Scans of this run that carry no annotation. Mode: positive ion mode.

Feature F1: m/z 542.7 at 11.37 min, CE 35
Product m/z:
206.9,290.7,374.7,458.5,482.7
height:
1,11,6,100,2

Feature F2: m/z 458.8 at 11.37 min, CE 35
Product m/z:
206.9,290.7,374.6,398.9
height:
15,100,37,5

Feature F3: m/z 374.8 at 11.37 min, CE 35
Product m/z:
206.8,212.8,254.9,290.7,315.0
height:
1,1,1,100,1

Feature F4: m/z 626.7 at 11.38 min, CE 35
Product m/z:
290.8,458.0,458.6,520.6,542.4,580.4
height:
2,3,16,2,100,1

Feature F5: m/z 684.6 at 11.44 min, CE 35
Product m/z:
212.7,481.1,566.7,598.7,600.7,619.8,638.6,642.5,643.2,661.0,661.6,666.6,676.6,684.7
height:
2,4,3,16,100,2,1,24,2,2,18,4,2,6

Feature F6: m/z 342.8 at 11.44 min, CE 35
Product m/z:
198.7,212.9,214.9,254.7,256.1,258.8,268.5,288.1,296.9,298.7,307.1,324.3,325.2
height:
7,31,9,17,16,47,7,21,29,20,7,100,86

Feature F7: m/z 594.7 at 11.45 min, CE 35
Product m/z:
415.1,508.7,510.7,551.7,552.8,570.7,571.8
height:
3,17,100,5,13,2,3

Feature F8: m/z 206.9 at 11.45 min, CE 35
Product m/z:
122.7
height:
100

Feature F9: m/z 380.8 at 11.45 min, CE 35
Product m/z:
212.9,296.7,334.8
height:
15,100,43

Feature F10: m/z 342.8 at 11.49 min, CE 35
Product m/z:
178.8,208.1,209.8,212.9,214.8,230.1,242.3,252.3,254.0,258.0,259.0,262.1,280.1,283.5,284.3,296.8,306.3,314.1,314.8,324.1,324.8,325.7
height:
12,3,6,18,5,2,7,3,6,10,28,13,2,3,3,100,12,11,14,71,31,12

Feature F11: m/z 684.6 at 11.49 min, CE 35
Product m/z:
212.9,368.9,448.9,481.1,504.8,522.0,549.0,564.7,566.8,598.8,600.7,623.0,638.7,641.8,642.6,649.0,654.8,660.9,661.7,665.9,666.8,684.6
height:
2,2,6,7,2,2,2,3,12,14,100,3,12,8,42,3,2,7,31,5,8,31

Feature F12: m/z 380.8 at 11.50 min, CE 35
Product m/z:
212.9,296.7,334.7
height:
15,100,41

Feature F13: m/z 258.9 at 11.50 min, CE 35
Product m/z:
84.8,109.9,170.1,186.6,198.2,212.7,222.3,230.3,235.8,241.2,242.4
height:
29,5,10,20,22,79,15,28,26,100,8

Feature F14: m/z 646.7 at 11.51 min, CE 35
Product m/z:
466.8,556.9,560.7,562.7,600.7,623.6,628.0,628.7
height:
1,2,14,100,5,7,2,6

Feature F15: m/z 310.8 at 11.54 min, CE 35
Product m/z:
174.8,212.8,292.8
height:
3,100,91

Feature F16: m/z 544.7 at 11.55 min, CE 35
Product m/z:
446.7
height:
100

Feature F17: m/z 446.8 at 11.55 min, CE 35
Product m/z:
310.8,330.8,348.8,410.8,428.8
height:
21,2,28,2,100

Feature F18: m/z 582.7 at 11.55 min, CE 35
Product m/z:
446.8,466.8,484.7,546.8,564.7
height:
5,3,100,4,18

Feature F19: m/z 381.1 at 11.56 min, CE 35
Product m/z:
201.0,208.8,211.0,212.8,229.2,242.3,249.1,291.9,296.8,319.4,328.2,334.8
height:
2,2,5,15,2,2,5,1,100,3,9,23

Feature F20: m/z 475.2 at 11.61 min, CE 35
Product m/z:
133.0,177.0,277.1,288.8,295.0,302.9,303.5,314.1,320.7,338.9,343.4,351.0,368.4,377.0,411.0,413.2,418.2,421.2,456.5,457.2,458.1
height:
100,3,4,2,41,4,2,2,3,19,2,2,11,23,5,4,3,5,7,27,2

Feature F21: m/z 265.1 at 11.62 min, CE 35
Product m/z:
86.9,122.0,132.9,144.0
height:
1,3,100,2

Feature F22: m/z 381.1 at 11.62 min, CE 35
Product m/z:
133.0,145.2,173.0,192.9,209.8,211.0,247.0,248.2,249.0,255.4,283.0,290.7,292.8,319.1,339.4,363.1,372.7
height:
45,12,8,23,27,18,25,32,29,30,100,19,13,19,11,33,58

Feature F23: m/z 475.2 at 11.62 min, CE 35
Product m/z:
132.9,134.0,142.0,186.1,216.0,276.3,296.0,303.4,317.3,335.1,344.2,345.0,347.6,354.3,378.0,389.6,412.1,440.0,441.3,447.5,457.2,458.5
height:
15,24,58,2,19,10,4,6,5,100,6,4,5,7,51,7,3,4,4,2,6,16

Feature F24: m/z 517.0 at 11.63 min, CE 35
Product m/z:
174.8,381.2,384.9,418.8
height:
100,3,1,1

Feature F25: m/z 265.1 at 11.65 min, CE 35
Product m/z:
86.9,132.9
height:
1,100

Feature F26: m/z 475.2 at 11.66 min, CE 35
Product m/z:
132.9,294.7,317.0,325.2,339.0,342.9,351.9,375.1,386.4,413.8,458.2
height:
100,20,34,11,5,39,20,35,20,9,21

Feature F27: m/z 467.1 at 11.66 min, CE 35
Product m/z:
133.0,270.2,335.1,338.4
height:
5,2,100,1

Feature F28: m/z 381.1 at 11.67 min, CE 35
Product m/z:
133.0,134.0,135.0,175.1,190.9,213.3,217.1,233.2,235.1,238.1,247.0,248.2,249.1,283.0,293.2,308.6,351.2,353.1,362.2,363.2,364.3
height:
89,16,9,4,4,3,4,29,7,8,61,38,100,75,7,3,4,19,5,24,20

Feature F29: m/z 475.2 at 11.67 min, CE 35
Product m/z:
133.7,142.0,216.0,276.2,309.6,335.1,344.4,360.2,378.2,387.0,413.1,440.2,450.1,458.1,459.2
height:
14,29,14,1,2,100,2,1,3,4,3,3,3,13,1

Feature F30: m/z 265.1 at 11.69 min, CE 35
Product m/z:
86.9,132.9
height:
1,100

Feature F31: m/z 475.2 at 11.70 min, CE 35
Product m/z:
132.9,265.1,292.0,294.9,343.0,375.1,397.6,433.5,457.3
height:
38,15,40,54,27,39,52,22,100

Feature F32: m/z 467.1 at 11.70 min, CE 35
Product m/z:
133.0,335.1
height:
5,100

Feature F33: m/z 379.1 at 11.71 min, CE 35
Product m/z:
132.9,173.0,247.0
height:
31,1,100

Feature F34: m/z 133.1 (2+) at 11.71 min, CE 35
Product m/z:
86.8,87.9,114.7,115.9
height:
100,2,1,4

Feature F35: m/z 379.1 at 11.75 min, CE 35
Product m/z:
132.9,247.0
height:
35,100

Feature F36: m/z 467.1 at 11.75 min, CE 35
Product m/z:
133.0,317.0,335.1
height:
6,1,100

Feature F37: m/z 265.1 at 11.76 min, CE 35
Product m/z:
84.9,85.8,86.8,98.8,104.0,108.9,122.0,122.9,126.9,128.7,132.9,133.9,145.0,176.0,209.0,220.1,221.1,222.1,230.1,238.3,248.1,250.8
height:
2,3,5,2,24,2,2,1,3,3,100,90,2,1,2,2,2,1,4,2,34,2

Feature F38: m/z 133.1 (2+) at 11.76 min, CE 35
Product m/z:
86.8,87.9,114.7,115.9
height:
100,2,2,5

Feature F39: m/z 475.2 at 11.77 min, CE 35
Product m/z:
134.0,142.0,158.2,173.0,175.2,198.1,216.1,224.7,261.3,280.5,296.2,297.2,335.1,344.3,360.1,361.6,376.5,387.4,430.5,446.3,458.2,463.6
height:
9,23,11,12,3,3,33,3,5,5,14,18,100,11,6,7,7,13,8,4,20,25

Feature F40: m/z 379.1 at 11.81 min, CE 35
Product m/z:
132.9,173.0,247.1
height:
35,2,100

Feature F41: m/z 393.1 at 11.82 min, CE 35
Product m/z:
129.9,132.9,146.9,375.2
height:
24,20,100,2

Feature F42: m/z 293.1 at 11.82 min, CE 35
Product m/z:
129.9,147.0,231.0,275.1
height:
5,100,1,6

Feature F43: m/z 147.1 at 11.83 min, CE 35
Product m/z:
101.0,129.9
height:
2,100

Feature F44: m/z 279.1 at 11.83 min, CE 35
Product m/z:
100.7,120.8,133.1,139.0,159.2,169.3,176.9,179.3,188.8,192.9,197.0,201.1,205.1,207.3,217.1,225.3,233.2,235.2,237.1,251.2,261.0,263.0
height:
3,6,20,3,4,18,5,5,6,11,9,13,18,8,6,8,20,7,2,25,100,11

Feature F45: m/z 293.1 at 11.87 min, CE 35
Product m/z:
130.0,146.9
height:
6,100

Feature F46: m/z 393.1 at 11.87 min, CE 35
Product m/z:
130.0,133.0,147.0
height:
24,3,100

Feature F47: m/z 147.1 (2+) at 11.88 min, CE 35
Product m/z:
100.9,129.9
height:
2,100

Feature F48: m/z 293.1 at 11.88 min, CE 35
Product m/z:
130.1,131.4,132.3,146.9,147.9,182.0,202.3,219.0,230.5,232.1,233.0,240.2,249.1,257.0,276.3,277.1
height:
6,5,2,100,96,1,1,1,1,12,2,3,6,1,11,2

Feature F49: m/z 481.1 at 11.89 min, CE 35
Product m/z:
147.1,263.2,270.5,309.4,312.3,318.9,321.4,335.2,336.3,349.4,369.7,377.4,383.3,391.9,394.5,397.3,408.9,437.6,445.1,452.4,462.9,463.8
height:
100,2,8,3,2,2,2,15,3,4,3,3,9,3,11,3,3,1,6,2,9,4

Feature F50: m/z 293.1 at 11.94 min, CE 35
Product m/z:
130.0,146.9
height:
5,100

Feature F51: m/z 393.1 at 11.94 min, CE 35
Product m/z:
129.9,146.9,304.2
height:
23,100,1

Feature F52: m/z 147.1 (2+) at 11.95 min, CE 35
Product m/z:
100.9,129.9
height:
2,100

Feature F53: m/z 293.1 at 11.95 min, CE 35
Product m/z:
90.0,129.9,131.1,132.0,146.9,148.0,166.1,188.2,200.1,204.0,222.4,232.1,233.0,234.1,238.0,249.1,250.1,266.1,267.2,276.2
height:
1,11,3,4,90,100,2,1,2,2,1,35,2,2,1,3,1,1,1,7

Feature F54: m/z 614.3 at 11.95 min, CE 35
Product m/z:
307.3,308.1,309.5,328.2,333.7,335.4,367.2,423.0,503.0,515.3,517.0,596.7
height:
100,52,12,16,11,53,12,25,7,78,39,18

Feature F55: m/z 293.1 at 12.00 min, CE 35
Product m/z:
89.9,129.9,130.9,132.0,133.8,147.0,147.9,173.1,204.0,214.0,232.1,232.9,233.7,248.2,249.1,266.1,276.1,277.1,279.1
height:
3,3,8,2,2,86,100,2,2,2,50,1,2,2,3,3,12,2,3

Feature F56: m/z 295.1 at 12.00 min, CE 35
Product m/z:
259.0,277.0
height:
21,100

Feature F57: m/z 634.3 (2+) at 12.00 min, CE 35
Product m/z:
388.1,419.5,431.4,448.5,472.1,487.0,514.5,522.9,537.2,540.7,541.5,543.9,616.4,713.5,1229.2
height:
21,47,25,47,11,37,14,29,58,36,100,26,22,23,46

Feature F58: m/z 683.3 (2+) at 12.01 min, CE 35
Product m/z:
254.5,312.8,391.1,413.1,427.8,437.2,441.0,447.2,508.7,518.7,520.7,528.8,537.2,547.3,553.9,567.0,569.2,571.7,585.0,593.3,636.8,652.9
height:
24,20,14,31,57,40,53,15,10,86,32,11,78,44,84,14,17,22,100,40,26,62

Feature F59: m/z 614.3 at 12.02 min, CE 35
Product m/z:
307.4,331.9,333.7,424.3,434.3,480.1,516.2,517.0,596.0
height:
100,11,22,7,22,42,48,4,6

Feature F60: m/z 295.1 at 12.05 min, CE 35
Product m/z:
259.1,277.0
height:
22,100

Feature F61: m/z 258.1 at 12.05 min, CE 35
Product m/z:
103.9
height:
100

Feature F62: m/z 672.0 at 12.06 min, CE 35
Product m/z:
248.8,365.6,378.2,387.2,388.1,411.0,412.0,426.0,430.3,445.0,481.1,538.2,556.2,561.2,573.0,574.0,609.9,627.5
height:
30,35,100,15,27,66,52,29,36,28,29,18,17,25,65,81,33,52

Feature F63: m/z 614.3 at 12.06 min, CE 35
Product m/z:
300.0,307.5,320.1,323.1,333.7,367.0,438.2,450.2,467.8,469.1,476.1,481.0,494.6,516.2,518.4,568.8,596.0,596.8
height:
18,100,5,14,5,6,17,5,17,16,14,13,22,83,6,14,5,14

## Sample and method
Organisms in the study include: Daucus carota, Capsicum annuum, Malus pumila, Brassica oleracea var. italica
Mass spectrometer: LTQ-FT (Thermo Fisher Scientific)
Sample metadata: tissue: fruit; isolate: KDRI2022_SE62_KP015; organism: Fragaria x ananassa
Dataset: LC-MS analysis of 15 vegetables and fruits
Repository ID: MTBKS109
